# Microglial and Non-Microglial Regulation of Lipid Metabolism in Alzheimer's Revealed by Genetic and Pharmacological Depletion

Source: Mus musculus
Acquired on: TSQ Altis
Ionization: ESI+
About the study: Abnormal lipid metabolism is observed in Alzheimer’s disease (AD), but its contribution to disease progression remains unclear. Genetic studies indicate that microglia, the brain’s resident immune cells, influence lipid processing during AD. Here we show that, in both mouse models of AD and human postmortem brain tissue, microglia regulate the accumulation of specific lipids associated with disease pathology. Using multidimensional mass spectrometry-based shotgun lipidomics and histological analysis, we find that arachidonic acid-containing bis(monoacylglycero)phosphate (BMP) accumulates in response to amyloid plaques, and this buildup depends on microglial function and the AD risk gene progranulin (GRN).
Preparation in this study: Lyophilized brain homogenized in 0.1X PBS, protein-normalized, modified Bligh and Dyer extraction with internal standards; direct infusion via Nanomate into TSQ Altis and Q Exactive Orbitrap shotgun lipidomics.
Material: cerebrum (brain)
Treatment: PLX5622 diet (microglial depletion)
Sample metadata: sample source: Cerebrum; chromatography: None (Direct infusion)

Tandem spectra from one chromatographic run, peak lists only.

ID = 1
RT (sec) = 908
Peak m/z	RA
502.222	25.32
516.270	19.67
517.340	9.91
528.280	13.49
530.293	13.28
653.535	21.14
679.349	8.86
680.518	80.81
681.416	30.79
682.484	10.28
696.479	9.12
737.513	18.66
738.516	15.66
739.458	12.18
740.478	38.99
741.628	17.21
765.577	14.71
766.567	100.00
767.524	26.51
768.539	18.10
788.549	19.93
789.532	9.78
794.632	22.01
810.584	9.86
812.615	14.59
816.548	16.92
817.577	10.20
818.564	10.06
$$$$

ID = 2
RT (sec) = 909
Peak m/z	RA
502.212	27.47
503.219	13.70
516.377	25.71
528.296	12.34
530.249	9.92
653.416	18.40
680.438	100.00
681.433	34.57
682.371	8.17
737.614	38.23
738.600	24.66
739.555	18.14
740.548	43.53
741.516	15.69
765.486	12.26
766.560	95.70
767.569	47.36
768.567	18.01
782.577	9.53
788.545	11.90
793.533	8.84
794.636	19.08
795.586	9.16
812.587	34.23
813.519	16.97
814.535	9.58
816.615	16.41
840.562	11.74
$$$$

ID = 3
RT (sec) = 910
Peak m/z	RA
502.221	26.34
516.280	30.91
528.211	13.81
530.298	13.17
653.462	13.56
680.485	100.00
681.454	43.55
737.639	21.67
738.662	13.46
739.448	9.45
740.553	39.09
741.536	24.10
765.552	15.17
766.535	88.82
767.614	40.41
768.554	20.25
782.480	10.39
783.573	8.98
788.572	13.29
792.548	11.31
794.600	19.17
795.606	11.71
812.587	21.34
814.614	10.99
816.607	15.37
828.510	11.60
838.599	10.38
840.565	13.09
$$$$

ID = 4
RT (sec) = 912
Peak m/z	RA
502.330	20.14
516.297	26.34
517.276	13.38
528.247	10.75
530.327	10.71
653.463	13.72
679.510	9.31
680.424	88.72
681.425	38.23
696.445	9.96
737.639	20.32
738.539	17.08
739.422	18.13
740.551	30.88
741.527	10.84
765.448	11.04
766.519	100.00
767.533	40.55
768.702	15.97
782.543	12.94
788.537	20.84
794.586	24.13
795.649	12.85
812.553	14.31
813.560	10.91
814.567	14.11
816.503	14.01
840.487	10.76
$$$$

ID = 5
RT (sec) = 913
Peak m/z	RA
502.230	24.74
516.287	30.44
528.333	8.88
530.383	12.71
653.493	10.66
680.398	100.00
681.436	31.35
682.471	10.06
696.433	11.03
737.556	14.70
738.546	18.18
739.553	11.46
740.496	27.78
741.621	11.54
765.589	9.45
766.552	90.19
767.564	47.00
768.537	31.64
782.512	10.81
788.506	10.31
789.530	12.87
794.632	19.41
795.639	16.99
812.531	18.74
813.553	10.18
814.605	12.02
816.696	12.56
840.525	10.97
$$$$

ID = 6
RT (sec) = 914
Peak m/z	RA
502.256	23.40
516.322	24.55
530.326	11.06
653.490	13.15
679.426	11.19
680.510	100.00
681.414	32.59
682.442	12.92
696.450	8.61
737.603	20.02
738.560	17.92
739.493	12.30
740.565	32.96
741.563	16.25
765.648	9.21
766.566	81.45
767.540	43.65
768.602	20.41
782.665	10.30
788.553	16.15
792.602	11.24
794.647	18.51
795.543	11.30
812.559	19.30
813.536	11.63
814.571	8.81
816.505	16.06
840.576	8.68
$$$$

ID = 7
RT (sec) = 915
Peak m/z	RA
502.256	29.39
516.233	28.27
528.361	11.44
530.288	16.27
653.449	24.52
679.422	8.51
680.515	100.00
681.408	34.55
682.421	10.23
737.648	22.23
738.508	9.58
739.474	11.41
740.544	30.74
741.521	13.48
752.644	7.42
765.571	14.65
766.556	60.06
767.552	38.72
768.532	10.19
782.579	11.15
788.565	12.30
793.584	8.33
794.619	15.26
795.585	8.47
812.658	13.10
813.561	11.24
816.548	10.88
840.534	7.50
$$$$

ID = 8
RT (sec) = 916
Peak m/z	RA
502.250	28.71
516.278	26.76
528.281	11.65
530.303	9.65
653.511	18.24
680.423	100.00
681.491	47.27
696.442	8.92
737.591	18.25
738.611	22.75
739.553	8.43
740.548	32.71
741.572	20.37
765.574	9.80
766.561	99.56
767.552	31.79
768.465	16.46
782.529	12.40
788.532	9.48
792.641	9.24
794.577	25.05
812.543	18.99
813.535	8.17
814.674	18.59
816.634	13.18
817.721	7.77
839.542	7.63
840.551	7.66
$$$$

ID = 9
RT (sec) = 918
Peak m/z	RA
502.301	18.44
503.276	11.21
516.273	21.08
530.282	10.37
653.425	14.44
679.472	10.86
680.513	100.00
681.390	28.44
682.486	9.09
737.556	20.12
738.622	13.07
739.478	11.65
740.554	46.00
741.517	15.55
765.612	11.73
766.553	91.21
767.592	31.15
768.572	16.37
782.551	10.27
788.613	16.88
792.592	8.72
794.554	19.15
795.629	11.61
812.553	11.13
813.579	11.64
814.507	8.59
816.531	13.37
840.578	9.05
$$$$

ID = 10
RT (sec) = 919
Peak m/z	RA
502.240	28.00
516.302	19.86
528.319	8.45
530.314	13.51
653.492	20.97
680.413	99.46
681.425	35.11
682.427	9.14
696.522	10.63
737.682	20.86
738.616	14.21
739.517	11.29
740.549	32.67
741.523	14.78
765.611	8.02
766.552	100.00
767.539	37.26
768.534	10.00
782.526	9.36
783.548	7.64
788.611	17.59
792.545	8.47
794.599	21.92
812.510	18.69
813.478	8.37
814.593	9.15
816.589	15.38
840.535	12.96
$$$$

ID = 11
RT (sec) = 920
Peak m/z	RA
502.223	30.57
516.315	30.22
530.336	12.92
653.517	9.25
679.448	9.57
680.417	100.00
681.397	31.96
682.477	8.64
696.476	8.75
737.625	19.95
738.600	11.94
739.612	12.62
740.552	35.03
741.570	16.38
765.624	12.05
766.557	77.59
767.542	37.33
768.582	14.31
782.488	9.34
788.630	15.05
789.676	9.52
792.602	11.80
794.614	16.55
795.610	13.09
812.560	16.92
813.461	9.33
816.543	17.42
840.550	14.67
$$$$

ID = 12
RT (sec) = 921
Peak m/z	RA
502.351	25.59
516.306	41.82
517.357	9.71
528.320	16.19
530.390	22.86
653.483	20.65
679.469	10.68
680.457	99.61
681.450	42.70
737.582	24.01
738.513	11.53
739.531	14.17
740.597	56.93
741.599	10.89
765.534	16.03
766.581	100.00
767.575	45.04
768.522	20.46
782.565	13.24
788.564	18.86
792.569	10.91
794.602	26.51
812.513	20.45
816.556	18.20
817.620	12.43
818.626	9.97
832.564	9.69
840.566	9.29
$$$$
